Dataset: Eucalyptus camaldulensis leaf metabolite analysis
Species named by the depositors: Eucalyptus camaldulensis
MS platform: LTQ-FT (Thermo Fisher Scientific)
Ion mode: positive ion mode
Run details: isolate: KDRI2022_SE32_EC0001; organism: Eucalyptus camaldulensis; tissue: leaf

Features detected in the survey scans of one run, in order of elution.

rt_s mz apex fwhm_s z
1393 810.400 2.5e4 290 -
1393 857.243 2.0e4 10 2
1393 236.184 1.3e4 13 -
1395 271.188 1.9e4 10 -
1396 465.233 2.5e4 10 -
1398 487.215 2.3e4 9 -
1398 469.354 1.3e4 42 -
1398 454.124 1.2e4 7 -
1398 226.087 1.0e4 10 -
1399 452.163 7.1e4 10 1
1399 435.137 3.5e4 10 -
1399 891.276 3.3e4 6 -
1399 315.071 3.1e4 10 -
1399 886.321 2.8e4 6 -
1399 519.103 2.3e4 11 -
1399 810.401 2.2e4 30 -
1400 691.306 1.6e4 10 -
1400 435.156 1.5e4 10 -
1402 236.184 1.9e4 16 -
1403 380.032 5.2e4 13 -
1403 390.176 2.4e4 8 -
1403 395.132 2.4e4 11 -
1406 959.078 2.7e4 16 -
1406 657.070 1.3e4 12 -
1409 508.538 1.4e4 15 -
1409 652.116 1.4e4 16 -
1411 236.180 1.2e4 27 -
1414 954.123 3.7e4 18 1
1414 377.042 2.8e4 11 -
1414 937.097 2.4e4 18 1
1414 271.188 1.8e4 16 -
1414 433.168 1.6e4 15 -
1415 371.168 4.4e4 13 -
1415 355.128 2.3e4 7 -
1417 687.285 1.5e4 6 -
1417 355.141 1.3e4 9 -
1417 428.213 1.2e4 5 -
1418 397.147 4.8e4 11 1
1418 392.192 3.4e4 11 -
1418 271.188 1.5e4 16 -
